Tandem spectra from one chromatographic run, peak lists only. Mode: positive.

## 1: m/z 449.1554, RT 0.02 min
mz 184.8640 intensity 7
mz 187.0400 intensity 9
mz 236.0863 intensity 100
mz 302.0000 intensity 5
mz 305.0067 intensity 17
mz 376.8142 intensity 11
mz 388.7699 intensity 8
mz 402.8182 intensity 4
mz 407.9091 intensity 4
mz 412.1818 intensity 5
mz 430.8421 intensity 14
mz 433.0717 intensity 61

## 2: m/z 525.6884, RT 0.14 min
mz 229.1818 intensity 5
mz 312.0514 intensity 100
mz 313.1011 intensity 29
mz 396.8182 intensity 5
mz 456.8678 intensity 13
mz 458.0437 intensity 39
mz 464.9071 intensity 29
mz 478.9091 intensity 5
mz 479.8503 intensity 42
mz 481.9480 intensity 11
mz 506.4988 intensity 12
mz 507.5570 intensity 46
mz 508.2727 intensity 5
mz 516.9957 intensity 24

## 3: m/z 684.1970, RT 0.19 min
mz 221.0435 intensity 1
mz 267.1007 intensity 2
mz 281.2228 intensity 1
mz 341.1063 intensity 32
mz 355.1357 intensity 23
mz 358.6858 intensity 1
mz 382.3725 intensity 3
mz 429.0187 intensity 100
mz 438.4055 intensity 2
mz 502.6003 intensity 2
mz 623.6801 intensity 1
mz 635.0421 intensity 1
mz 647.8666 intensity 1
mz 649.9901 intensity 2
mz 651.4515 intensity 1
mz 665.8665 intensity 1
mz 666.5645 intensity 6
mz 669.5947 intensity 1
mz 674.6782 intensity 2
mz 678.6194 intensity 4

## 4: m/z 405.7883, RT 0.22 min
mz 156.0479 intensity 5
mz 180.9611 intensity 6
mz 193.0901 intensity 11
mz 212.2331 intensity 6
mz 275.1335 intensity 8
mz 293.1265 intensity 7
mz 303.3292 intensity 7
mz 333.2727 intensity 3
mz 339.1884 intensity 11
mz 345.7692 intensity 8
mz 348.2282 intensity 9
mz 349.2280 intensity 7
mz 350.2780 intensity 10
mz 364.9581 intensity 5
mz 384.1410 intensity 5
mz 387.2495 intensity 100
mz 388.0836 intensity 42
mz 388.9873 intensity 17
mz 394.1355 intensity 12
mz 396.8887 intensity 23

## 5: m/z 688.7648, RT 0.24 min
mz 281.9091 intensity 6
mz 335.2727 intensity 6
mz 340.8661 intensity 16
mz 343.1336 intensity 22
mz 389.7830 intensity 16
mz 396.3636 intensity 7
mz 431.0525 intensity 53
mz 432.0909 intensity 7
mz 433.0785 intensity 47
mz 441.2241 intensity 14
mz 464.8182 intensity 8
mz 524.2728 intensity 5
mz 542.1818 intensity 6
mz 584.1950 intensity 38
mz 628.3135 intensity 15
mz 642.7273 intensity 6
mz 645.2274 intensity 11
mz 651.7659 intensity 16
mz 656.2772 intensity 29
mz 660.6172 intensity 49
mz 670.2286 intensity 100
mz 670.8157 intensity 64
mz 679.7784 intensity 16

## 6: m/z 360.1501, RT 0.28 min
mz 127.0075 intensity 2
mz 145.1461 intensity 1
mz 162.9128 intensity 3
mz 179.9669 intensity 5
mz 198.0833 intensity 6
mz 217.0428 intensity 1
mz 258.9570 intensity 4
mz 268.1885 intensity 4
mz 274.9460 intensity 2
mz 276.8404 intensity 5
mz 288.7267 intensity 9
mz 289.2704 intensity 3
mz 306.8231 intensity 12
mz 313.2880 intensity 1
mz 314.1501 intensity 1
mz 315.1211 intensity 1
mz 324.7434 intensity 93
mz 328.1553 intensity 1
mz 332.3512 intensity 2
mz 341.2238 intensity 3
mz 342.7386 intensity 100

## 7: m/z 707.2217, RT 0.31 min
mz 249.1818 intensity 3
mz 279.1818 intensity 3
mz 364.9060 intensity 27
mz 404.4081 intensity 15
mz 424.6803 intensity 10
mz 445.0002 intensity 14
mz 485.1314 intensity 10
mz 495.3146 intensity 14
mz 501.4546 intensity 3
mz 504.1818 intensity 4
mz 513.1966 intensity 7
mz 537.0493 intensity 8
mz 544.7575 intensity 18
mz 571.0380 intensity 10
mz 592.2245 intensity 10
mz 608.5854 intensity 10
mz 614.7738 intensity 8
mz 623.0437 intensity 22
mz 638.8066 intensity 100
mz 663.4480 intensity 16
mz 670.9384 intensity 34
mz 677.6288 intensity 21
mz 688.9704 intensity 46
mz 689.5933 intensity 36
mz 690.3154 intensity 8
mz 695.8593 intensity 7

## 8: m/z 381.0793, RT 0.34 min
mz 117.0000 intensity 2
mz 200.9437 intensity 100
mz 216.8537 intensity 4
mz 219.0029 intensity 75
mz 237.2727 intensity 2
mz 244.9549 intensity 3
mz 251.1343 intensity 4
mz 261.0454 intensity 6
mz 265.1355 intensity 7
mz 275.1818 intensity 1
mz 289.3245 intensity 4
mz 311.1818 intensity 2
mz 313.0013 intensity 7
mz 318.3636 intensity 2
mz 320.8759 intensity 26
mz 321.6805 intensity 5
mz 323.2124 intensity 7
mz 324.9548 intensity 4
mz 331.2727 intensity 2
mz 332.9091 intensity 1
mz 334.9631 intensity 12
mz 344.9843 intensity 15
mz 346.2137 intensity 19
mz 348.9101 intensity 13
mz 351.1271 intensity 4
mz 361.0456 intensity 4
mz 362.3174 intensity 3
mz 363.2631 intensity 90
mz 364.2040 intensity 23

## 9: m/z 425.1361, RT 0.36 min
mz 132.1296 intensity 4
mz 178.0000 intensity 2
mz 183.1354 intensity 3
mz 194.8244 intensity 7
mz 199.0984 intensity 18
mz 210.9576 intensity 10
mz 231.2614 intensity 11
mz 233.0477 intensity 4
mz 244.8896 intensity 24
mz 253.0248 intensity 18
mz 263.0639 intensity 13
mz 284.1818 intensity 2
mz 295.2284 intensity 8
mz 297.0909 intensity 2
mz 304.8326 intensity 27
mz 313.3636 intensity 2
mz 327.2727 intensity 2
mz 334.9891 intensity 11
mz 337.3162 intensity 4
mz 342.1386 intensity 4
mz 351.0909 intensity 2
mz 361.2727 intensity 2
mz 363.3636 intensity 2
mz 364.1818 intensity 2
mz 364.9206 intensity 78
mz 367.2183 intensity 17
mz 371.1416 intensity 8
mz 375.8182 intensity 2
mz 379.1110 intensity 17
mz 380.2260 intensity 4
mz 388.9498 intensity 4
mz 393.2823 intensity 29
mz 406.1681 intensity 49
mz 407.1131 intensity 100
mz 408.0936 intensity 26
mz 415.7744 intensity 5

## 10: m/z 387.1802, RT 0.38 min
mz 97.0273 intensity 5
mz 103.0248 intensity 2
mz 104.9688 intensity 100
mz 108.9500 intensity 3
mz 118.9561 intensity 10
mz 126.9053 intensity 17
mz 136.9640 intensity 2
mz 144.8862 intensity 5
mz 203.0663 intensity 2
mz 233.0764 intensity 4
mz 245.0663 intensity 4
mz 262.9487 intensity 16
mz 265.0433 intensity 10
mz 280.9792 intensity 28
mz 326.9730 intensity 1
mz 369.0560 intensity 6
mz 370.1683 intensity 1

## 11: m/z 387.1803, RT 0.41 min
mz 97.0108 intensity 4
mz 102.9603 intensity 2
mz 104.9676 intensity 100
mz 109.0002 intensity 3
mz 118.9751 intensity 9
mz 126.9125 intensity 18
mz 137.0943 intensity 3
mz 144.9967 intensity 5
mz 203.1075 intensity 1
mz 232.9424 intensity 5
mz 244.9750 intensity 4
mz 262.9207 intensity 15
mz 265.0112 intensity 10
mz 280.9777 intensity 30
mz 369.1101 intensity 5

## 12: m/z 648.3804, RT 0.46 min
mz 169.1818 intensity 1
mz 273.3206 intensity 3
mz 339.3175 intensity 2
mz 341.2700 intensity 6
mz 345.2109 intensity 3
mz 356.9617 intensity 3
mz 372.9905 intensity 6
mz 377.3657 intensity 5
mz 392.8926 intensity 3
mz 409.4641 intensity 4
mz 421.4546 intensity 1
mz 441.3125 intensity 3
mz 467.3102 intensity 15
mz 469.3636 intensity 1
mz 470.7613 intensity 3
mz 480.5455 intensity 1
mz 481.4546 intensity 1
mz 483.5455 intensity 1
mz 485.0630 intensity 48
mz 497.0516 intensity 4
mz 522.0491 intensity 2
mz 531.1338 intensity 2
mz 534.4944 intensity 3
mz 583.9444 intensity 2
mz 587.2289 intensity 2
mz 612.2140 intensity 10
mz 613.0000 intensity 1
mz 629.2728 intensity 1
mz 630.2604 intensity 36
mz 631.3559 intensity 100
mz 639.9584 intensity 2

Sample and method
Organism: Mus musculus
Mass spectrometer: LTQ-FT Thermo Scientific
Method: TG positive mode LC-MS, LTQ ion trap
Treatment: fasted, normal chow diet
Genotype: wild type
Material: hepatocyte lipid droplets
Data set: MetaboLights MTBLS26 - GNPS Lipidomic analysis of lipid droplets from murine hepatocytes reveals distinct signatures for nutritional stress.
